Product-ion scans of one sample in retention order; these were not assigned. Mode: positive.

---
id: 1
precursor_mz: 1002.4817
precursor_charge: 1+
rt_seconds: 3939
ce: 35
mz: [675.389,693.375,822.313,840.285,855.397]
intensity: [4,42,16,100,6]

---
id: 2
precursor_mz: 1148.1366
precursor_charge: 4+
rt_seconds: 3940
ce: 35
mz: [622.763,770.371,818.164,826.773,867.225,876.613,905.164,911.926,925.934,961.522,1334.202,1334.951,1357.823,1370.081,1370.955,1419.431,1420.271,1468.987,1469.928,1525.694,1526.327,1673.883]
intensity: [7,15,8,24,7,54,11,10,28,72,65,100,7,56,15,45,22,29,15,10,9,8]

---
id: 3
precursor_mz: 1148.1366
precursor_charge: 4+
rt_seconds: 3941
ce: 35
mz: [770.394,826.950,827.747,869.559,876.633,877.488,905.197,925.723,926.568,961.455,962.211,1334.530,1335.173,1335.951,1369.812,1370.618,1371.298,1419.585,1420.422,1469.615,1470.436,1526.151]
intensity: [23,48,13,9,61,16,14,24,61,79,55,45,100,82,13,39,46,11,78,39,16,22]

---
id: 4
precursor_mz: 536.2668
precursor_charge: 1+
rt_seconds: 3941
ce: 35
mz: [267.139,354.329,372.240,390.269,518.331]
intensity: [3,8,100,5,6]

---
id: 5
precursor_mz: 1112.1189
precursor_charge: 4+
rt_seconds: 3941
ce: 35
mz: [640.351,648.390,650.760,681.290,695.690,696.452,704.792,705.430,737.415,794.133,810.119,1012.768,1050.394,1295.275,1363.963,1408.472,1518.145,1518.780,1519.756,1521.735,1574.661,1575.648]
intensity: [8,29,4,4,4,13,29,6,6,4,4,9,6,5,16,5,40,100,3,5,6,5]

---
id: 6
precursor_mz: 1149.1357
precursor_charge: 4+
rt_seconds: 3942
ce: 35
mz: [714.002,770.573,818.278,827.064,869.735,876.410,877.248,904.838,911.999,926.192,953.038,961.785,1334.270,1335.118,1335.833,1370.583,1371.457,1419.307,1420.404,1470.062,1526.126,1609.557]
intensity: [9,18,8,23,11,30,18,7,9,43,8,100,14,92,62,52,25,8,46,29,17,8]

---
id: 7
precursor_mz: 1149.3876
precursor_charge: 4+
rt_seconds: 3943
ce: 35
mz: [770.819,826.977,867.601,876.581,877.487,905.251,911.829,926.124,926.954,961.661,962.438,963.041,1334.914,1335.651,1336.315,1370.504,1371.379,1420.693,1421.437,1469.741,1470.505,1526.812]
intensity: [12,22,10,37,14,12,10,46,10,73,13,9,35,100,39,16,45,33,14,25,16,16]

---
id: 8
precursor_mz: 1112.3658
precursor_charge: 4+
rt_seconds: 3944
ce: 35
mz: [592.031,613.084,639.630,648.409,704.962,736.943,859.398,1012.589,1013.302,1050.513,1295.399,1363.854,1364.702,1408.736,1409.896,1486.497,1518.314,1519.136,1550.429,1575.418,1576.035]
intensity: [7,3,7,25,32,3,10,12,21,3,5,15,7,9,7,6,46,100,3,5,6]

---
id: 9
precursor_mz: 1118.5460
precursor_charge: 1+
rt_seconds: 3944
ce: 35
mz: [671.313,705.538,794.339,818.542,836.479,902.424,920.466,938.407,955.757,956.436,1082.400]
intensity: [7,7,77,5,4,7,9,4,11,100,5]

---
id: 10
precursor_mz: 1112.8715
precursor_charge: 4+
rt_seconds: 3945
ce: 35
mz: [591.008,640.250,648.496,649.510,695.653,696.471,704.963,705.907,859.467,1013.344,1051.080,1182.517,1295.629,1364.510,1365.228,1408.705,1409.696,1518.778,1519.387,1520.011,1576.126,1633.042]
intensity: [4,5,27,4,6,8,56,9,16,43,13,5,5,10,11,22,6,41,85,100,14,4]

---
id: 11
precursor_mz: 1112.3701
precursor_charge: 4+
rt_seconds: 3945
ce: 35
mz: [591.931,648.125,648.828,696.128,705.080,859.505,954.555,999.977,1012.589,1013.201,1050.711,1182.714,1188.830,1363.964,1364.732,1408.713,1486.592,1518.549,1519.381,1575.209,1576.095]
intensity: [9,8,12,11,42,6,5,4,23,9,6,4,3,14,12,9,5,100,64,5,6]

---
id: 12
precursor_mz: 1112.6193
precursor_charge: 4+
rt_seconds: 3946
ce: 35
mz: [583.061,591.913,639.844,648.232,648.948,696.118,705.004,859.321,1012.638,1013.275,1050.632,1051.312,1363.968,1364.666,1408.728,1409.634,1518.138,1518.748,1519.519,1520.560,1575.239,1575.943]
intensity: [5,8,8,17,7,15,68,8,10,21,5,5,6,13,9,7,22,100,98,7,10,5]

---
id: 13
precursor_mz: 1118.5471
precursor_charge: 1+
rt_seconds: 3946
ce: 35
mz: [671.349,705.260,793.675,794.361,902.450,920.454,956.278,1082.208]
intensity: [4,5,9,65,4,8,100,8]

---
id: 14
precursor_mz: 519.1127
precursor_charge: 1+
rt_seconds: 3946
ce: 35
mz: [271.135,433.111,475.225]
intensity: [100,19,3]

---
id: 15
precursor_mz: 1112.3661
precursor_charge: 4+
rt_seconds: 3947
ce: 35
mz: [574.272,639.452,648.323,696.147,705.000,988.803,998.535,1012.813,1223.545,1364.435,1408.597,1409.633,1518.637,1519.439,1574.904]
intensity: [4,4,21,4,31,3,4,7,3,13,4,5,100,45,6]

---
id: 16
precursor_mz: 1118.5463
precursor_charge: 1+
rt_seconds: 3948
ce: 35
mz: [671.419,705.551,794.437,818.429,836.424,902.492,920.469,938.237,956.355,1082.421]
intensity: [3,6,59,4,4,4,9,3,100,4]

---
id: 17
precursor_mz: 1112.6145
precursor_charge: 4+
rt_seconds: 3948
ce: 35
mz: [583.270,591.755,639.454,648.333,696.073,704.854,705.704,859.790,1013.108,1050.703,1051.397,1295.768,1363.740,1364.662,1408.712,1409.784,1487.079,1518.663,1519.293,1519.922,1575.053,1575.837]
intensity: [7,5,5,33,5,56,11,10,27,7,6,5,6,20,12,7,5,100,88,38,6,8]

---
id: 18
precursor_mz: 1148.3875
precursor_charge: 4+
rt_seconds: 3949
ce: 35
mz: [686.274,714.188,754.527,770.597,826.964,876.533,925.921,926.582,938.447,961.573,1045.575,1334.137,1334.829,1335.491,1369.939,1370.925,1419.217,1420.117,1468.843,1469.640,1525.542,1610.180]
intensity: [9,8,7,24,18,28,21,13,19,63,7,100,51,7,63,10,15,18,29,10,13,6]

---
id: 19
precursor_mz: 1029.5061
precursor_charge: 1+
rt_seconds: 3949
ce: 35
mz: [592.329,738.392,780.422,849.376,867.234,900.400,954.615]
intensity: [22,83,5,8,100,52,4]

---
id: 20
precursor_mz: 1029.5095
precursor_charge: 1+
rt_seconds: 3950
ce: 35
mz: [592.308,663.494,737.724,738.372,792.346,849.331,866.624,867.437,899.776,900.391,954.467]
intensity: [24,3,13,76,3,10,7,100,8,45,4]

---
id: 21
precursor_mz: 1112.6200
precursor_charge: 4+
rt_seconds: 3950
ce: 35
mz: [526.347,591.499,648.473,649.319,704.995,705.899,859.452,1012.946,1013.648,1051.176,1364.084,1408.767,1518.149,1519.079,1519.847,1575.491]
intensity: [3,4,13,4,25,3,4,15,4,3,10,7,7,100,17,6]

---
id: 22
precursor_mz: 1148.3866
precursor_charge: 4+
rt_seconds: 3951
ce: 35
mz: [704.822,761.780,770.525,792.078,819.904,826.940,876.487,926.114,952.653,961.426,962.159,1044.344,1334.368,1335.177,1369.563,1370.313,1419.341,1420.023,1439.489,1468.809,1469.574,1581.830]
intensity: [5,7,10,6,5,19,27,29,12,33,5,6,100,14,27,26,28,7,5,22,16,5]

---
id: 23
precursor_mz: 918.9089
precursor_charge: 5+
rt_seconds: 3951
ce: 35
mz: [623.753,686.498,687.310,704.894,735.312,743.058,744.054,771.055,826.802,827.426,867.565,927.463,938.708,961.436,962.264,980.342,995.139,996.117,1018.175,1045.304,1138.146,1335.119]
intensity: [34,36,53,48,38,33,36,65,70,47,76,36,93,76,45,37,93,36,34,34,51,100]

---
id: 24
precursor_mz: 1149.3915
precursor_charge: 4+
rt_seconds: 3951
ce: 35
mz: [770.420,826.874,827.572,876.375,877.184,912.083,926.162,927.031,961.768,962.505,1334.431,1335.425,1336.231,1370.587,1371.499,1420.080,1420.683,1421.299,1469.728,1470.535,1526.668,1527.431]
intensity: [16,10,17,29,23,11,48,15,64,22,10,100,43,22,40,18,26,15,15,17,11,10]

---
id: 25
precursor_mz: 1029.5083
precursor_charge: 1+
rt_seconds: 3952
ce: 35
mz: [592.391,737.679,738.348,780.457,849.348,866.654,867.344,900.281,954.428,1011.315]
intensity: [22,8,81,6,12,9,100,62,4,3]

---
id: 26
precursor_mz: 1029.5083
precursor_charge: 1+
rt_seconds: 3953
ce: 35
mz: [559.560,592.229,593.438,738.399,739.322,793.291,849.544,850.382,867.488,868.386,900.441,901.341,955.386,958.555,994.557]
intensity: [3,10,19,32,76,6,5,8,30,100,12,47,10,5,6]

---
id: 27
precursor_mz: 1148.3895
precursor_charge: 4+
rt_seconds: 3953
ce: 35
mz: [686.614,770.401,826.992,862.628,866.924,869.348,876.494,904.653,925.906,926.684,961.337,962.026,1334.158,1334.899,1369.661,1370.498,1419.163,1419.891,1469.072,1525.034,1525.776,1609.312]
intensity: [12,18,47,14,8,11,29,9,48,17,81,18,65,100,42,19,20,43,37,10,18,19]

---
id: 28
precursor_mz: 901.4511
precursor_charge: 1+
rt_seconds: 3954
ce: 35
mz: [616.372,650.368,721.415,739.277,763.407,847.291,865.484]
intensity: [8,14,10,100,4,5,5]

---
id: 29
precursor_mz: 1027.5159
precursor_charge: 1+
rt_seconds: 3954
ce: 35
mz: [590.372,736.442,790.307,847.524,865.335,898.349,952.463]
intensity: [25,78,4,9,100,65,8]

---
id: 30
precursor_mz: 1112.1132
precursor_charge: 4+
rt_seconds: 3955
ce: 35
mz: [591.668,648.519,691.033,696.128,705.031,705.979,859.365,860.309,1013.362,1014.081,1051.057,1364.032,1365.074,1408.599,1409.616,1486.701,1519.029,1519.776,1575.317,1576.714]
intensity: [5,18,3,7,44,4,5,4,23,3,5,5,13,9,8,3,69,100,4,3]

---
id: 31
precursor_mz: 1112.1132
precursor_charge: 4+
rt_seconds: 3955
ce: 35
mz: [592.067,648.570,695.789,696.482,705.055,705.889,706.626,859.910,1013.442,1014.145,1051.070,1364.942,1365.721,1408.798,1409.880,1486.953,1518.247,1519.328,1520.131,1575.868,1576.753]
intensity: [5,22,7,4,44,9,4,9,20,5,7,10,4,8,5,3,4,53,100,5,3]

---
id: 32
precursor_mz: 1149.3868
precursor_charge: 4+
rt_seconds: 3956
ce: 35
mz: [770.372,771.236,827.225,876.379,877.073,912.095,925.865,926.589,961.752,962.603,1334.996,1335.709,1336.389,1370.296,1371.214,1371.931,1419.683,1420.605,1421.436,1469.829,1470.620,1526.906]
intensity: [16,14,28,29,36,13,21,33,92,28,43,100,43,16,43,12,15,53,20,20,28,20]

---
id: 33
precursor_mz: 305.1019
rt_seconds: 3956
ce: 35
mz: [202.968]
intensity: [100]

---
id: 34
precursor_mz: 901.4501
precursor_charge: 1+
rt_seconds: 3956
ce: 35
mz: [616.499,650.348,721.320,738.804,739.450,763.361,847.447,865.501,883.459]
intensity: [11,17,7,11,100,4,4,5,4]

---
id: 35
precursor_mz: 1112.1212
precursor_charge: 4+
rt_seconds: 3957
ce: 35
mz: [535.256,591.635,648.359,648.973,695.839,696.622,705.018,705.943,859.214,859.832,1013.254,1051.190,1364.096,1364.933,1408.794,1519.118,1519.842,1520.497,1575.624,1576.433]
intensity: [3,4,15,5,4,5,49,9,4,4,23,4,5,13,9,100,45,12,7,5]

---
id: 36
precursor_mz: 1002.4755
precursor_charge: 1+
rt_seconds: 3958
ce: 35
mz: [677.425,695.447,806.472,824.357,842.415,857.384,986.368]
intensity: [4,40,3,13,100,5,5]

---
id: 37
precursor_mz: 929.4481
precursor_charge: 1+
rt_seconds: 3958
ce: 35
mz: [644.359,678.376,749.357,766.616,767.370,791.438,875.359,893.389]
intensity: [6,19,7,4,100,4,5,4]

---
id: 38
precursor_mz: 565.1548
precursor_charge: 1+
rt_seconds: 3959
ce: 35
mz: [271.077,403.116,433.129,547.392]
intensity: [100,5,48,3]

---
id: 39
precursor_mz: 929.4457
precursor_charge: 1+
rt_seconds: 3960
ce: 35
mz: [644.357,678.357,749.221,767.255,875.369,893.333]
intensity: [5,15,9,100,5,4]

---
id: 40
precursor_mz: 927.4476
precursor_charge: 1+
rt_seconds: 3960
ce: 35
mz: [644.361,676.350,747.390,765.394,873.479]
intensity: [8,16,11,100,4]

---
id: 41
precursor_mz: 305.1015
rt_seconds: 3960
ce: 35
mz: [202.992]
intensity: [100]

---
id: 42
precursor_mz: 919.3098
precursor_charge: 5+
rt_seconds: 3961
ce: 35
mz: [641.913,713.826,743.774,761.415,762.381,817.998,827.022,856.652,857.717,867.451,876.611,890.941,939.082,939.714,947.061,961.351,980.511,994.968,1045.200,1317.687,1334.891,1335.812]
intensity: [50,54,46,71,48,38,48,85,56,100,82,51,52,56,55,66,56,69,91,39,70,38]

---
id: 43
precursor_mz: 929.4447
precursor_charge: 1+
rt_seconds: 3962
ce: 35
mz: [644.340,678.354,749.285,767.281,875.398,893.418]
intensity: [7,17,9,100,5,4]

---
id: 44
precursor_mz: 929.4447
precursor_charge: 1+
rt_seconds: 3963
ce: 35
mz: [645.542,678.395,679.455,750.376,767.467,768.346,792.557,876.394,894.389,912.292]
intensity: [6,5,14,12,31,100,5,7,7,4]

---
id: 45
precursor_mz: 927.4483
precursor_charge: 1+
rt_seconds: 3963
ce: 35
mz: [644.404,676.264,747.278,765.288,873.330,891.431]
intensity: [6,12,8,100,5,5]

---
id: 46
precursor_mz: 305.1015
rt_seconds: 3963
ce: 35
mz: [203.031]
intensity: [100]

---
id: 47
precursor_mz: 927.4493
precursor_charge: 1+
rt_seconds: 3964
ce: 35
mz: [644.416,676.362,747.495,765.255,789.576,873.464,891.490]
intensity: [8,15,7,100,3,5,3]

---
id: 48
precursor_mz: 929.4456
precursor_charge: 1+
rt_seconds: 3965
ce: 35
mz: [645.386,678.335,679.425,750.420,767.226,768.381,876.383,894.465]
intensity: [5,4,17,8,16,100,5,7]

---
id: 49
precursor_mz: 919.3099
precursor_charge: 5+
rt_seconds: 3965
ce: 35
mz: [624.121,635.074,678.801,686.807,704.741,744.608,761.730,770.255,827.178,867.495,868.284,876.723,939.268,961.650,995.824,1018.261,1056.103,1073.384,1093.655,1138.119,1334.959,1335.865]
intensity: [28,46,39,52,31,29,46,49,39,30,57,100,49,91,38,30,36,36,30,39,41,56]

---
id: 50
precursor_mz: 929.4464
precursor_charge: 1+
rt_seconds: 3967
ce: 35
mz: [645.216,678.378,679.392,750.431,767.534,768.429,792.497,810.385,876.452,894.442,912.392]
intensity: [7,3,15,12,25,100,4,3,6,6,5]

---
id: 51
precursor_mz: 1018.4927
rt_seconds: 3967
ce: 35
mz: [308.060,310.067,461.524,529.355,589.042,624.329,640.600,691.421,709.459,726.273,727.312,814.341,820.358,838.336,856.307,871.260,889.296,922.099,931.996,943.342,982.119,1000.300]
intensity: [4,42,11,9,3,6,4,10,19,3,24,4,15,41,100,14,20,4,4,7,5,37]

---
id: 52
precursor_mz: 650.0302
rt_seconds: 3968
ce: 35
mz: [271.133,320.275,353.315,380.261,452.396,454.484,479.389,501.175,503.240,504.768,507.230,539.509,541.613,557.444,558.872,591.343,603.313,618.395,626.334,631.386,632.324,644.886]
intensity: [64,18,28,23,28,19,16,24,22,24,25,35,22,14,35,30,16,56,24,100,33,20]

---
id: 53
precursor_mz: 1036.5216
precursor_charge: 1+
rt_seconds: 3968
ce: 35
mz: [858.275,860.338,864.549,872.692,891.289,909.194,934.318,984.160,1002.374,1020.281]
intensity: [3,5,4,3,5,3,3,6,66,100]

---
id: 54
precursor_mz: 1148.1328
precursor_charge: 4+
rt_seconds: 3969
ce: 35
mz: [705.657,770.222,770.970,819.919,827.165,876.627,926.174,938.237,961.609,962.464,1334.593,1335.384,1358.129,1370.283,1371.101,1419.714,1420.436,1468.992,1469.804,1525.754,1526.924,1673.740]
intensity: [9,11,8,10,20,53,51,8,85,10,62,100,8,39,25,28,32,14,20,16,8,7]

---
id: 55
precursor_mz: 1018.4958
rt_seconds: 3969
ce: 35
mz: [310.114,378.005,461.296,472.182,529.458,541.871,673.517,691.263,709.424,727.232,770.332,781.178,786.267,838.411,853.268,856.276,871.410,889.221,943.353,982.544,1000.197]
intensity: [29,3,11,3,9,3,4,6,7,13,5,4,4,29,4,100,6,20,9,3,45]

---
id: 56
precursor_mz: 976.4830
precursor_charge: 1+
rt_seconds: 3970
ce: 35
mz: [649.451,667.453,685.323,778.510,796.352,814.379,829.278,847.319,901.481,958.285]
intensity: [6,50,16,3,10,100,9,7,4,4]

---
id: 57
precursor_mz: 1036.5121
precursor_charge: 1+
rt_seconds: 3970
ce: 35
mz: [840.336,909.542,934.298,1002.264,1020.159,1020.761]
intensity: [9,3,3,62,100,9]

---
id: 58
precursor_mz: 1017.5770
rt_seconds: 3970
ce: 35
mz: [308.087,470.049,524.952,588.537,631.341,690.281,693.893,708.199,708.860,726.050,757.156,784.458,819.524,837.414,850.705,855.325,869.387,870.400,888.382,897.363,942.190,999.344]
intensity: [41,10,6,11,9,6,8,9,8,10,10,6,10,19,8,100,6,13,22,9,15,30]

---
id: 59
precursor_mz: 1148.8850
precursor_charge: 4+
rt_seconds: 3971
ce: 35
mz: [770.285,770.924,817.955,826.761,827.697,876.607,904.933,926.025,952.788,961.654,962.419,1334.618,1335.420,1369.997,1370.833,1419.140,1420.032,1420.806,1469.126,1470.009,1526.013,1526.739]
intensity: [15,9,14,29,20,54,16,52,13,98,12,100,85,37,39,9,78,12,18,18,20,10]

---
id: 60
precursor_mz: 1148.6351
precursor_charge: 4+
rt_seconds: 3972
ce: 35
mz: [713.859,770.128,770.734,826.917,862.469,876.556,904.895,918.085,926.028,961.382,962.027,962.666,1334.509,1335.275,1357.899,1370.113,1370.926,1419.508,1420.452,1469.117,1525.618,1582.469]
intensity: [6,9,7,21,6,37,11,6,36,35,26,5,100,29,8,39,11,40,16,17,7,9]

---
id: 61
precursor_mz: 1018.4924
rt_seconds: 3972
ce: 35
mz: [310.064,437.425,461.471,529.344,641.414,665.363,691.528,709.468,727.402,781.373,786.263,820.335,838.391,853.475,856.190,871.396,889.102,943.320,982.341,1000.304]
intensity: [37,3,7,13,5,5,7,14,21,4,4,11,38,5,100,4,30,6,8,36]

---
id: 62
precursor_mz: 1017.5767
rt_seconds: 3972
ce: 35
mz: [308.147,309.205,376.258,519.402,530.476,541.161,639.929,656.664,673.443,708.364,726.636,751.370,785.191,826.462,836.578,837.275,851.052,855.161,888.279,942.480,945.627,999.261]
intensity: [29,9,5,6,7,11,5,5,5,5,6,7,7,11,5,29,6,100,14,7,6,22]

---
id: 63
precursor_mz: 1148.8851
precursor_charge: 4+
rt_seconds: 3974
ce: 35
mz: [770.336,826.907,869.470,876.367,877.004,905.355,912.133,926.104,961.300,962.031,1334.550,1335.327,1357.783,1370.012,1370.794,1419.515,1420.357,1469.037,1470.076,1525.905,1526.766,1609.942]
intensity: [10,16,10,43,22,14,14,63,60,44,100,97,12,35,33,27,56,17,27,14,9,10]

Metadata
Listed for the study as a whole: Petroselinum crispum, blank sample
Instrument: LTQ-FT (Thermo Fisher Scientific)
Sample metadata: organism: Petroselinum crispum; treatment: greenhouse grown, 34S labeled; cultivar: Paramount; tissue: shoot
Project: LC-MS analysis of parsley
Accession: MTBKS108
